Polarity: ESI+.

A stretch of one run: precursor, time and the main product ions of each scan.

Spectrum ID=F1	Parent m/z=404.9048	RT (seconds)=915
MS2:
(367.3038 166)
(339.0342 438)
(336.0385 171)
(330.1742 166)
(328.0275 150)
(303.9417 155)
(303.2163 150)
(295.9355 166)
(272.1992 160)
(267.9226 144)
(261.0814 160)
(236.8808 171)
(226.9533 176)
(226.0722 246)
(225.0588 150)
(222.0490 155)
(218.8682 230)
(201.9721 166)
(200.9683 144)
(200.9522 999)
(199.1517 155)
(198.9552 166)

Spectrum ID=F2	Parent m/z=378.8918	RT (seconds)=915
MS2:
(363.3102 267)
(337.9642 732)
(333.0457 343)
(325.9155 259)
(322.9487 267)
(310.0004 259)
(304.9449 259)
(294.9173 313)
(280.9271 404)
(250.0851 961)
(245.0049 366)
(240.9086 389)
(238.9729 252)
(236.8769 648)
(226.8981 366)
(225.0534 442)
(208.8857 999)
(203.0667 435)
(201.1029 252)
(200.1142 252)
(195.1201 465)
(194.9444 267)

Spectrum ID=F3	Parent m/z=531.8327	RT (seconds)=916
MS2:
(498.9113 91)
(496.9993 87)
(489.8042 297)
(471.7916 208)
(467.8180 91)
(465.2174 94)
(443.7745 91)
(426.8017 133)
(368.8850 92)
(361.0412 116)
(361.0189 82)
(336.8091 128)
(330.9089 107)
(330.8113 112)
(326.9043 89)
(318.7751 85)
(294.9163 82)
(258.9178 117)
(247.0297 101)
(226.9758 155)
(226.9514 999)
(225.0520 345)

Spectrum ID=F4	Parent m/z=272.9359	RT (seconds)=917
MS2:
(271.1470 58)
(256.2093 89)
(255.1837 115)
(241.1216 102)
(239.0888 107)
(236.2004 115)
(231.0995 93)
(228.0981 115)
(227.0542 120)
(225.0772 129)
(225.0560 999)
(224.9004 98)
(221.1467 124)
(217.1921 107)
(212.1636 124)
(212.1034 102)
(211.0547 115)
(208.0786 102)
(204.9570 102)
(204.0622 346)
(203.0679 164)
(201.0074 124)

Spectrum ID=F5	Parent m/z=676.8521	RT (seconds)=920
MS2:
(663.4412 134)
(663.4307 134)
(566.8787 103)
(541.0901 129)
(472.9413 98)
(472.9081 265)
(472.8903 147)
(442.8735 103)
(424.8922 116)
(404.9263 361)
(379.0187 165)
(336.9612 163)
(336.9256 319)
(311.0389 198)
(256.9670 129)
(226.9519 999)
(226.0566 143)
(225.0505 480)
(216.9170 201)
(200.9655 190)
(200.9503 598)
(198.9552 105)

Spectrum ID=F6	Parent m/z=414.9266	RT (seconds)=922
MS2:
(413.2677 981)
(387.9873 640)
(370.9242 145)
(345.0710 422)
(323.1496 154)
(312.9939 150)
(301.1409 263)
(300.9680 263)
(288.9175 272)
(284.9887 268)
(280.8929 313)
(279.9028 213)
(262.9174 223)
(242.1472 150)
(232.9042 154)
(227.9547 168)
(226.9781 223)
(226.9558 999)
(225.0438 354)
(222.9647 173)
(216.9237 150)
(197.1305 164)

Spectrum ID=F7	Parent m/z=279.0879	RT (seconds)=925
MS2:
(277.1387 47)
(270.1397 59)
(261.1655 47)
(250.1817 169)
(241.9615 86)
(235.1617 56)
(226.0612 81)
(225.0519 71)
(220.0621 71)
(219.0569 564)
(218.0186 44)
(217.1019 66)
(216.1736 71)
(205.0534 64)
(203.0723 118)
(202.0744 56)
(202.0592 59)
(202.0461 56)
(201.0768 74)
(201.0460 999)
(198.0127 71)
(197.1391 59)

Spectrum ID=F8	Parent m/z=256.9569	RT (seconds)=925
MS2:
(245.0285 575)
(241.0028 787)
(239.7592 303)
(239.0723 635)
(237.2202 999)
(226.8283 363)
(226.1901 696)
(226.0474 878)
(223.1750 514)
(213.0140 727)
(212.7884 333)
(207.2139 484)
(205.2069 727)
(202.0853 757)
(201.1593 666)
(198.1032 787)
(197.9610 333)
(197.0317 635)
(194.9593 605)

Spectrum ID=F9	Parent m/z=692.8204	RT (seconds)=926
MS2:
(566.8767 144)
(556.8558 118)
(552.9485 104)
(546.8741 107)
(510.9225 111)
(488.8786 141)
(430.9097 141)
(422.8713 94)
(420.8820 405)
(376.9908 96)
(362.9455 91)
(362.9286 213)
(361.0204 104)
(336.9298 124)
(294.9378 111)
(293.0352 159)
(265.0460 226)
(226.9513 999)
(225.0552 200)
(216.9346 120)
(216.9218 311)
(200.9478 246)

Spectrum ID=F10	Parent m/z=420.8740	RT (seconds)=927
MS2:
(396.9927 151)
(371.1926 143)
(365.4081 143)
(361.2297 217)
(349.9149 135)
(340.7834 119)
(329.1486 127)
(319.9654 135)
(227.9594 127)
(226.9528 577)
(225.0493 471)
(225.0335 176)
(224.9302 123)
(220.9316 217)
(218.9916 131)
(218.9362 201)
(218.9181 201)
(216.9275 999)
(216.9169 753)
(209.1155 119)
(203.0723 123)
(198.9638 115)

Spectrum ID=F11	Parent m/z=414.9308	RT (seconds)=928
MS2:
(413.2680 621)
(388.9862 122)
(386.9792 111)
(357.0756 126)
(345.0806 579)
(317.9641 119)
(301.1513 111)
(288.9258 291)
(279.2195 115)
(278.9126 111)
(277.9009 151)
(276.9323 104)
(272.9624 140)
(262.9248 111)
(260.9231 104)
(237.1471 115)
(233.0304 104)
(226.9695 180)
(226.9519 999)
(225.0524 571)
(220.9379 201)
(207.9991 115)

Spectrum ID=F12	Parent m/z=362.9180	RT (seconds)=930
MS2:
(361.1193 66)
(336.8921 66)
(324.3918 71)
(276.8788 80)
(276.8661 73)
(263.0192 66)
(251.1236 80)
(248.9113 95)
(237.8903 73)
(236.8808 62)
(226.9742 135)
(226.9539 796)
(226.8859 71)
(226.0537 194)
(225.0701 227)
(225.0522 999)
(209.1133 62)
(207.8997 78)
(201.1593 59)
(201.0942 66)
(199.0826 62)
(194.9700 73)

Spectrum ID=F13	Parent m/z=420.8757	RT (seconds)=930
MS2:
(419.2500 254)
(396.0356 96)
(349.8319 93)
(336.9545 96)
(327.0104 161)
(306.9650 87)
(292.9096 114)
(285.0122 93)
(284.9425 168)
(284.9115 87)
(265.9069 111)
(257.8954 87)
(239.1812 90)
(228.9566 87)
(227.0066 147)
(226.9536 859)
(226.9490 999)
(225.0565 87)
(220.9282 102)
(216.9233 811)
(206.8879 96)
(203.0682 135)

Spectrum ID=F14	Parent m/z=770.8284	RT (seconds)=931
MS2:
(704.8776 49)
(634.8549 58)
(566.8956 96)
(499.8983 63)
(498.9013 167)
(498.8950 160)
(486.9027 51)
(435.0357 47)
(430.9180 189)
(366.9903 49)
(362.9286 205)
(362.9086 71)
(361.0322 80)
(288.9198 110)
(242.9280 80)
(242.9125 55)
(226.9738 102)
(226.9512 999)
(225.0645 126)
(225.0483 155)
(203.0723 50)
(200.9513 60)

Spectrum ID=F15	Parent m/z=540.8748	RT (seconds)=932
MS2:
(523.4202 74)
(523.4045 81)
(467.7931 84)
(445.9423 86)
(409.8003 76)
(404.9211 119)
(384.9657 98)
(361.0221 109)
(336.9285 999)
(335.0206 84)
(327.2089 74)
(311.0425 114)
(294.9401 84)
(288.9253 77)
(267.0994 76)
(267.0910 74)
(227.0511 74)
(226.9486 321)
(225.0529 385)
(201.9504 99)
(200.9892 81)
(200.9536 695)

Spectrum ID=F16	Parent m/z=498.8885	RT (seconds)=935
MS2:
(430.9089 15)
(387.9922 20)
(362.9222 128)
(362.0243 19)
(361.0188 47)
(330.8437 23)
(322.9496 18)
(294.9804 19)
(294.9373 62)
(294.9243 18)
(293.0389 51)
(293.0351 41)
(283.1777 35)
(280.8921 22)
(229.2231 15)
(227.0478 16)
(226.9828 75)
(226.9739 105)
(226.9520 999)
(226.8708 20)
(226.1036 16)
(225.0532 141)

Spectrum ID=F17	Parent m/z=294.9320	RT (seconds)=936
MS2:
(293.2136 97)
(279.0814 72)
(266.8888 75)
(266.1716 119)
(264.2744 84)
(261.1432 87)
(257.2198 81)
(250.1445 131)
(240.9838 72)
(236.9492 72)
(227.9640 81)
(227.0473 115)
(226.9966 100)
(226.9537 999)
(226.0532 306)
(225.0723 162)
(225.0515 502)
(205.0827 103)
(204.1098 81)
(203.0810 81)
(203.0678 368)
(200.0254 109)

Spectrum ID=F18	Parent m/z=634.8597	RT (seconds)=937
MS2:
(632.9766 50)
(554.8861 40)
(498.8954 155)
(430.9117 651)
(413.2696 35)
(397.8624 36)
(383.0065 54)
(363.9323 47)
(362.9493 71)
(362.9234 635)
(362.0307 77)
(361.0270 184)
(353.8460 56)
(353.0247 45)
(294.9424 94)
(294.9296 64)
(265.0472 75)
(247.0285 52)
(227.9555 62)
(226.9521 999)
(225.0522 257)
(216.9238 44)

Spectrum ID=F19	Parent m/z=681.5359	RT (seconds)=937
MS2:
(663.4570 116)
(663.4189 74)
(544.9647 81)
(496.2645 200)
(495.2634 174)
(495.2535 213)
(381.3456 149)
(380.3412 420)
(379.3658 113)
(377.0105 84)
(361.0254 185)
(304.2311 177)
(303.2480 113)
(303.2283 816)
(295.2440 87)
(288.9161 79)
(253.1953 181)
(252.1789 91)
(227.1789 85)
(226.9521 999)
(225.0503 169)
(200.9444 78)

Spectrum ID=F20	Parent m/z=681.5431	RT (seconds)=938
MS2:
(665.4619 136)
(664.4635 110)
(663.4536 158)
(496.2903 100)
(430.9152 97)
(381.3581 113)
(381.3395 162)
(380.3369 453)
(379.3332 473)
(362.9331 145)
(361.0304 116)
(309.2535 211)
(304.2329 135)
(303.2305 999)
(253.1927 109)
(241.1865 129)
(227.1784 109)
(226.9506 854)
(225.0539 311)
(216.9222 108)
(200.9516 145)
(199.1496 119)

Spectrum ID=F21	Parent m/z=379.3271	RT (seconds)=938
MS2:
(377.3159 999)
(353.0229 184)
(338.9766 280)
(337.9916 285)
(337.9691 262)
(296.9370 280)
(295.9250 238)
(278.9290 285)
(276.9348 184)
(254.8880 363)
(253.1942 274)
(252.8732 184)
(249.1118 214)
(225.8863 250)
(225.0506 214)
(223.1375 280)
(208.8809 779)
(204.0752 238)
(203.0714 446)
(196.8749 196)
(195.1249 357)
(194.9284 262)

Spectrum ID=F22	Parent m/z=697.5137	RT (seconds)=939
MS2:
(558.9431 76)
(518.9978 89)
(514.9271 86)
(512.9750 66)
(494.9581 89)
(430.9181 158)
(429.0205 66)
(424.8943 145)
(414.9403 72)
(366.9893 67)
(363.0525 69)
(362.9250 300)
(361.0207 168)
(341.9899 82)
(328.9486 67)
(247.0372 76)
(242.9220 67)
(227.9551 89)
(226.9505 999)
(225.0533 232)
(216.9251 82)
(200.9524 112)

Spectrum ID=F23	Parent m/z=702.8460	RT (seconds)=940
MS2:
(699.5356 89)
(567.8885 36)
(566.8936 101)
(564.9861 40)
(498.8974 183)
(497.0099 44)
(431.9137 51)
(430.9134 649)
(430.8321 41)
(362.9229 209)
(361.0273 44)
(333.0398 40)
(294.9394 58)
(288.9255 34)
(265.0464 32)
(234.9310 32)
(226.9768 114)
(226.9500 999)
(225.0517 188)
(216.9249 56)
(200.9498 60)
(198.9564 37)

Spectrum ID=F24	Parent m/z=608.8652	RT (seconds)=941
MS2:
(565.8003 75)
(472.8980 208)
(430.9082 109)
(420.8866 82)
(404.9094 562)
(366.9474 78)
(363.0235 106)
(362.9239 102)
(350.9362 75)
(336.9305 527)
(336.9061 101)
(327.0131 114)
(315.0284 78)
(311.0395 153)
(239.0900 92)
(227.9581 97)
(226.9530 999)
(225.0538 330)
(219.0429 85)
(216.9177 132)
(200.9518 288)
(198.9553 104)

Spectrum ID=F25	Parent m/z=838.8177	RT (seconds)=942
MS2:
(770.8493 50)
(703.8616 57)
(702.8492 85)
(634.8771 67)
(566.8879 88)
(565.5257 74)
(565.5070 64)
(551.5281 58)
(537.4964 45)
(498.9018 62)
(460.9237 37)
(430.9147 304)
(362.9237 160)
(361.0275 67)
(294.9514 41)
(293.0409 60)
(256.9656 58)
(242.9217 46)
(232.9044 41)
(226.9502 999)
(225.0552 103)
(200.9498 66)

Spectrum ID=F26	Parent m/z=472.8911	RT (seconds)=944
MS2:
(466.9822 45)
(447.8114 49)
(444.9459 46)
(414.8614 58)
(413.1763 44)
(387.3046 46)
(361.0287 77)
(359.2222 46)
(343.1131 45)
(336.9146 63)
(330.8421 44)
(294.9197 149)
(267.1036 99)
(263.8977 45)
(250.8932 65)
(226.9508 270)
(225.0673 62)
(225.0546 89)
(216.9285 93)
(216.9147 62)
(200.9539 999)
(200.9339 106)

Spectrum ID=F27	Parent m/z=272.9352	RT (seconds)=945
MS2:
(271.2655 102)
(257.1585 86)
(256.2608 53)
(256.1383 82)
(256.1064 76)
(255.2351 96)
(253.1581 82)
(245.1915 102)
(244.0949 76)
(237.1825 73)
(236.2381 63)
(226.1625 69)
(226.0727 102)
(226.0587 185)
(226.0405 66)
(225.1208 105)
(225.0567 999)
(224.2580 59)
(210.1328 86)
(203.1770 132)
(201.0964 89)
(197.9847 92)

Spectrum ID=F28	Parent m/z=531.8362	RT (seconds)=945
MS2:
(489.8085 370)
(472.8058 128)
(471.7986 363)
(467.8288 159)
(453.7869 156)
(446.8154 146)
(381.7962 295)
(368.8978 133)
(361.0291 248)
(336.8069 365)
(334.8112 159)
(329.2158 222)
(326.8962 185)
(318.9776 138)
(265.0515 149)
(262.9199 175)
(227.9573 250)
(226.9512 999)
(225.0807 128)
(225.0541 300)
(216.9192 183)
(200.9532 313)

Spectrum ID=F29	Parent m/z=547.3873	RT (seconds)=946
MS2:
(522.0794 91)
(503.8534 58)
(489.8069 159)
(478.9507 76)
(478.9337 66)
(453.7809 86)
(435.0377 84)
(426.8042 58)
(419.3578 60)
(361.0272 66)
(336.8037 60)
(330.8074 56)
(323.1488 203)
(306.1378 341)
(305.1383 999)
(266.0547 56)
(226.9501 269)
(225.0527 175)
(216.9259 83)
(211.0294 81)
(211.0200 77)
(200.9519 104)

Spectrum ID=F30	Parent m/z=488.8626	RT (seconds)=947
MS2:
(471.2361 76)
(457.8051 74)
(447.8082 76)
(444.9911 104)
(435.2286 120)
(392.3398 76)
(368.9780 78)
(352.8981 111)
(352.8849 118)
(306.9945 83)
(294.9387 106)
(294.2210 78)
(285.1053 74)
(283.9949 76)
(282.9751 108)
(226.9513 999)
(225.0508 127)
(219.1026 88)
(218.9131 131)
(217.7836 78)
(216.9215 434)
(198.9501 122)

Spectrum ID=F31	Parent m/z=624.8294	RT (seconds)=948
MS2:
(570.3795 108)
(430.9085 299)
(420.8801 664)
(407.0463 111)
(374.8818 116)
(362.9405 160)
(362.9353 273)
(362.9217 376)
(361.0337 268)
(361.0211 196)
(352.8967 669)
(322.9698 108)
(285.7130 103)
(265.0356 124)
(242.9244 214)
(227.9501 118)
(226.9500 999)
(225.0551 891)
(223.1590 95)
(216.9232 265)
(200.9530 221)
(198.9582 118)

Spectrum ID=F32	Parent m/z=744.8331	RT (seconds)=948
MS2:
(660.8979 90)
(608.8806 163)
(540.8757 158)
(496.9951 94)
(472.9084 82)
(454.8554 84)
(430.9120 68)
(424.8971 65)
(414.9367 60)
(362.9485 73)
(362.9296 215)
(361.0223 191)
(352.8904 88)
(336.9254 201)
(308.8893 62)
(293.0418 67)
(242.9269 85)
(241.0300 63)
(227.9709 68)
(226.9518 999)
(225.0560 294)
(200.9527 462)

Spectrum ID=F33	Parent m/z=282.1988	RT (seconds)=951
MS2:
(280.0959 999)
(279.9695 171)
(272.0199 198)
(270.1875 226)
(264.2719 219)
(251.1774 616)
(250.1772 678)
(234.1440 226)
(225.0611 205)
(225.0496 212)
(224.1415 315)
(223.1087 178)
(222.1129 164)
(221.0397 212)
(219.0596 185)
(205.1960 253)
(205.0929 157)
(203.0679 157)
(202.0875 260)
(201.0551 212)
(201.0443 198)
(199.0718 246)

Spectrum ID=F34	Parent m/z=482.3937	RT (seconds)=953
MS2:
(452.9313 118)
(449.2833 118)
(392.8221 115)
(365.0132 115)
(361.7974 118)
(361.0276 163)
(359.9683 122)
(355.8097 118)
(327.0108 170)
(301.0150 163)
(294.9401 274)
(288.9188 192)
(284.9451 196)
(283.1995 215)
(283.1738 955)
(280.8908 141)
(278.8890 115)
(264.9243 122)
(247.0166 137)
(226.9525 999)
(225.0516 240)
(195.1282 133)

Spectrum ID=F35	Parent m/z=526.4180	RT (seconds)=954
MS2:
(469.3306 106)
(430.9198 111)
(388.9284 102)
(364.9668 102)
(364.7997 108)
(362.9227 129)
(361.0351 111)
(336.8005 86)
(334.9286 118)
(327.2020 999)
(327.0151 120)
(265.0454 163)
(247.0298 102)
(232.9077 120)
(231.0611 108)
(226.9683 145)
(226.9511 707)
(225.0597 244)
(216.9225 118)
(212.9716 88)
(200.9464 104)
(198.9557 212)

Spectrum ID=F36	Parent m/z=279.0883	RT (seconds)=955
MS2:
(245.1939 94)
(242.0734 64)
(241.0099 58)
(238.1052 94)
(232.9883 124)
(225.1139 194)
(220.2075 91)
(220.0586 133)
(219.0568 685)
(219.0347 73)
(218.0254 88)
(209.0779 61)
(204.8628 85)
(204.2235 97)
(203.0701 70)
(203.0003 94)
(202.0548 433)
(201.0468 999)
(200.0189 82)
(199.0329 64)
(194.9914 91)
(194.9743 82)

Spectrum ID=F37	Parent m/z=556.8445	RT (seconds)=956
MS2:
(486.9061 94)
(472.8995 89)
(422.8819 85)
(420.8913 159)
(420.8781 138)
(371.2284 386)
(362.9260 234)
(362.0343 94)
(361.0294 277)
(361.0145 113)
(352.9369 89)
(352.8934 198)
(300.8966 97)
(265.0461 131)
(256.9631 90)
(226.9502 999)
(226.9365 162)
(226.0561 85)
(225.0795 89)
(225.0531 493)
(216.9228 394)
(200.9503 335)

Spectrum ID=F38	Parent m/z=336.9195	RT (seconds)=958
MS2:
(321.3210 236)
(319.1253 156)
(303.3043 134)
(298.9505 129)
(295.9118 188)
(287.1638 145)
(281.0514 134)
(276.8737 166)
(273.2230 156)
(253.8796 118)
(250.1397 134)
(248.9427 118)
(245.1187 575)
(236.8785 124)
(228.0495 118)
(226.9136 188)
(225.0525 999)
(214.9353 172)
(201.1007 129)
(200.9900 215)
(200.9596 140)
(197.9632 161)

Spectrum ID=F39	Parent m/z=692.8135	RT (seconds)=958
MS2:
(556.8536 146)
(497.0057 99)
(486.9788 95)
(430.9150 207)
(430.8983 128)
(422.8894 121)
(420.8826 439)
(362.9246 419)
(352.8999 110)
(352.8943 159)
(350.8949 99)
(317.0585 115)
(298.9725 93)
(294.9377 190)
(288.9234 141)
(265.0430 137)
(241.0354 108)
(227.9521 106)
(226.9517 999)
(225.0540 322)
(220.9297 152)
(216.9262 437)

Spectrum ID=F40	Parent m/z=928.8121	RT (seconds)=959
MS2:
(632.6065 133)
(632.5742 312)
(631.6099 88)
(631.5815 300)
(631.5635 454)
(599.5295 96)
(599.4875 325)
(465.2167 68)
(430.9109 129)
(387.9783 60)
(372.8874 66)
(362.9270 157)
(361.0247 82)
(293.0321 78)
(284.9373 57)
(270.9723 60)
(263.2361 154)
(243.2119 80)
(227.9524 70)
(226.9529 999)
(225.0585 87)
(216.9232 97)

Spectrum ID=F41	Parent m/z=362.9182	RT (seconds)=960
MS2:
(346.1254 45)
(329.2097 47)
(319.1526 45)
(307.2252 53)
(305.0262 42)
(302.2228 57)
(297.1296 55)
(293.1140 58)
(278.8743 52)
(259.1243 88)
(258.8846 48)
(255.1593 50)
(251.0532 43)
(249.9194 47)
(227.8947 47)
(227.0497 47)
(226.9671 170)
(226.9520 999)
(226.0493 127)
(225.0504 349)
(217.0545 42)
(203.0984 60)

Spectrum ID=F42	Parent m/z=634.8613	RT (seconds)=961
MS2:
(586.9666 49)
(498.9013 82)
(498.8839 49)
(498.0027 48)
(496.9987 86)
(430.9509 122)
(430.9165 573)
(429.9575 45)
(397.8762 47)
(363.9244 77)
(362.9270 979)
(361.0345 87)
(361.0222 82)
(295.9632 56)
(294.9373 132)
(294.9221 51)
(265.0403 122)
(242.9250 51)
(226.9704 168)
(226.9511 999)
(225.0535 202)
(200.9563 69)

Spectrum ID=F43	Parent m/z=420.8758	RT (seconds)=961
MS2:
(395.0035 79)
(366.9108 92)
(355.0198 87)
(347.2598 92)
(341.2753 82)
(333.2549 71)
(312.7935 71)
(307.0722 97)
(271.0538 84)
(259.1433 76)
(247.9913 69)
(247.9775 84)
(228.9427 74)
(226.9505 999)
(225.0510 232)
(220.9396 69)
(218.9216 201)
(218.0435 69)
(216.9245 741)
(214.9622 79)
(197.1327 135)
(197.0919 71)

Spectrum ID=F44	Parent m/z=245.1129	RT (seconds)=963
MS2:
(227.9594 58)
(227.1950 166)
(226.1795 999)
(225.0772 233)
(208.1669 158)
(205.1082 150)
(203.0199 166)
(201.0247 158)

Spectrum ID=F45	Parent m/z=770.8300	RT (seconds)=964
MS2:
(634.8799 123)
(566.9085 80)
(566.8828 122)
(498.9229 59)
(498.9007 210)
(497.0025 61)
(430.9380 67)
(430.9128 262)
(420.8859 38)
(362.9251 128)
(361.0346 36)
(361.0175 35)
(294.9332 51)
(267.1005 74)
(227.9514 42)
(226.9886 50)
(226.9762 116)
(226.9513 999)
(225.0537 170)
(216.9406 47)
(216.9192 73)
(198.9598 49)

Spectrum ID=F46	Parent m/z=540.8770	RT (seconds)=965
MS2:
(481.8760 126)
(470.9943 148)
(404.9096 284)
(379.0284 112)
(361.0352 110)
(336.9674 141)
(336.9241 999)
(335.0268 129)
(333.9958 126)
(327.2025 362)
(311.0363 253)
(270.9820 136)
(268.9424 286)
(267.1014 110)
(257.2483 160)
(247.0354 193)
(226.9733 112)
(226.9505 765)
(225.0504 255)
(216.9205 155)
(200.9666 195)
(200.9510 903)

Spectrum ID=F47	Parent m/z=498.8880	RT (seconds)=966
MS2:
(430.9096 43)
(430.8373 21)
(362.9246 102)
(362.0391 24)
(362.0246 29)
(361.0296 50)
(304.9622 24)
(294.9439 32)
(294.9305 46)
(293.0418 56)
(283.1747 59)
(280.9038 24)
(265.0359 25)
(257.2483 24)
(243.0637 24)
(227.9553 34)
(227.0541 42)
(226.9839 67)
(226.9520 999)
(226.0547 27)
(225.0537 217)
(198.9495 35)

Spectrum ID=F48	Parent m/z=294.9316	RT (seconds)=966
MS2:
(293.1979 52)
(293.1146 102)
(267.2315 67)
(266.0817 57)
(262.1336 65)
(239.2285 45)
(235.0819 72)
(233.0000 47)
(228.9566 57)
(227.0543 57)
(226.9897 72)
(226.9515 999)
(226.0589 57)
(225.0530 397)
(221.0716 77)
(205.0622 90)
(204.0748 57)
(203.1028 55)
(203.0723 262)
(203.0570 57)
(197.1091 70)
(196.9200 60)

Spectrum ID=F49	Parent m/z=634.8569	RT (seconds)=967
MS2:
(498.9333 56)
(498.9182 44)
(498.8926 170)
(484.8534 42)
(450.9817 40)
(430.9116 496)
(429.0137 44)
(363.9303 91)
(362.9603 98)
(362.9252 669)
(361.0262 161)
(294.9437 152)
(288.9176 38)
(270.9706 48)
(227.9575 62)
(226.9780 174)
(226.9693 184)
(226.9516 999)
(225.0691 108)
(225.0550 284)
(223.0069 48)
(200.9530 71)

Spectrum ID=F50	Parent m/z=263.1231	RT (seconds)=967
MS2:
(261.1234 52)
(250.1566 61)
(248.8775 119)
(245.2107 58)
(244.1667 67)
(244.1117 107)
(239.8706 88)
(233.1145 94)
(231.0320 94)
(224.8591 37)
(222.2567 43)
(215.0228 58)
(207.1258 58)
(205.0680 91)
(204.0746 204)
(203.1050 116)
(203.0951 210)
(203.0704 999)
(201.0269 67)
(199.9583 40)
(199.0545 91)
(196.1796 85)

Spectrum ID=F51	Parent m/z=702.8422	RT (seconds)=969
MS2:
(700.5544 79)
(699.5406 49)
(566.8901 168)
(498.8987 165)
(457.8551 37)
(439.0006 33)
(430.9111 700)
(377.0013 58)
(362.9733 39)
(362.9221 237)
(293.0375 40)
(284.9451 40)
(265.0448 97)
(256.9698 40)
(227.9526 72)
(226.9780 53)
(226.9512 999)
(225.0544 181)
(216.9250 41)
(210.9880 38)
(200.9635 35)
(198.9551 44)

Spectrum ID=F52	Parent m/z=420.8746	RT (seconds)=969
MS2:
(387.2263 85)
(382.2360 66)
(353.0977 66)
(344.9786 68)
(343.8195 75)
(339.0224 70)
(337.8875 68)
(325.1422 66)
(319.7929 75)
(304.8391 90)
(265.9668 87)
(239.1532 109)
(232.9135 70)
(227.0473 68)
(226.9841 114)
(226.9514 999)
(225.0543 109)
(225.0427 119)
(218.9226 102)
(216.9253 695)
(211.2171 66)
(197.0252 68)

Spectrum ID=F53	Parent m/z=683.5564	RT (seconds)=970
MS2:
(681.5638 310)
(618.9127 130)
(570.9572 133)
(566.8824 165)
(495.2755 175)
(488.8751 173)
(430.9171 273)
(430.9019 153)
(405.0487 125)
(362.9208 315)
(336.9276 160)
(333.0411 158)
(294.9378 188)
(288.9045 138)
(267.9176 130)
(256.9657 128)
(226.9735 130)
(226.9512 999)
(225.0585 365)
(200.9550 238)
(198.9596 185)
(198.9502 135)

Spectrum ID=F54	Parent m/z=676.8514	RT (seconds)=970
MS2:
(472.8819 154)
(404.9067 301)
(382.3565 242)
(381.3686 404)
(381.3490 999)
(380.3429 114)
(379.3376 163)
(362.9276 115)
(361.0234 117)
(336.9286 143)
(294.9356 94)
(288.9240 121)
(255.2250 141)
(255.2113 221)
(247.0393 97)
(226.9706 161)
(226.9499 590)
(225.0538 197)
(219.2101 81)
(216.1825 81)
(200.9648 101)
(200.9515 386)

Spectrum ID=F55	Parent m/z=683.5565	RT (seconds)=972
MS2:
(681.5593 334)
(663.4593 97)
(507.8521 100)
(495.2713 237)
(478.8900 93)
(466.8165 185)
(430.9125 152)
(424.9937 80)
(420.8908 135)
(388.9452 103)
(362.9257 370)
(352.9090 78)
(304.2395 88)
(272.9462 103)
(267.0967 132)
(258.9140 100)
(256.2167 98)
(226.9783 123)
(226.9508 999)
(225.0538 202)
(218.9146 117)
(200.9523 247)

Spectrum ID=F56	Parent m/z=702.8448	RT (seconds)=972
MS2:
(700.5628 107)
(699.5530 60)
(566.9238 38)
(566.8858 145)
(499.8989 60)
(498.9097 177)
(497.0018 42)
(456.9375 35)
(431.9099 56)
(430.9143 771)
(363.0077 61)
(362.9273 201)
(361.0294 96)
(315.0148 46)
(294.9445 99)
(293.0345 39)
(288.9212 84)
(266.0483 38)
(265.0522 35)
(226.9518 999)
(225.0539 226)
(216.9205 46)

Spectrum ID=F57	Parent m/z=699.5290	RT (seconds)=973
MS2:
(566.8911 153)
(564.9700 58)
(498.9040 86)
(497.0073 53)
(496.9900 74)
(452.8354 57)
(430.9078 338)
(424.8959 58)
(363.9214 47)
(362.9282 180)
(361.0415 146)
(300.9000 60)
(294.9388 85)
(288.9218 68)
(242.9225 75)
(227.9555 58)
(226.9799 66)
(226.9501 999)
(226.0496 61)
(225.0530 210)
(220.9331 59)
(218.9166 46)

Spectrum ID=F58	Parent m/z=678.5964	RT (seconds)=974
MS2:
(661.5911 35)
(472.8989 45)
(404.9130 56)
(383.3631 41)
(382.3534 346)
(381.3968 37)
(381.3525 999)
(362.9365 39)
(299.2714 34)
(297.2573 68)
(263.2360 116)
(256.2156 67)
(255.2100 327)
(245.2253 38)
(241.1987 44)
(229.1974 54)
(226.9528 206)
(225.0520 93)
(216.9268 38)
(215.1831 49)
(201.1660 49)
(200.9500 63)

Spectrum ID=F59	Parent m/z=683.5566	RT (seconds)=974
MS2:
(664.4682 113)
(478.8731 112)
(467.8085 113)
(466.8216 100)
(430.9153 127)
(430.9007 112)
(418.9775 121)
(383.3579 187)
(382.3539 242)
(362.9151 108)
(358.9148 104)
(303.2216 104)
(288.9384 157)
(255.2106 178)
(253.2032 123)
(229.1940 108)
(226.9650 250)
(226.9501 999)
(225.0536 356)
(218.9189 149)
(216.9260 93)
(200.9503 140)

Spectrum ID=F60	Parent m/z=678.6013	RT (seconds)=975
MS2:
(661.5995 37)
(472.9028 32)
(430.9201 31)
(404.9106 39)
(383.3610 36)
(382.3552 248)
(381.3787 113)
(381.3530 999)
(379.3357 29)
(313.2883 35)
(311.2745 50)
(299.2719 39)
(298.2641 33)
(281.2473 30)
(257.2296 37)
(256.2115 48)
(255.2109 255)
(226.9487 80)
(225.0515 39)
(215.1763 25)
(201.1631 29)
(200.9539 85)
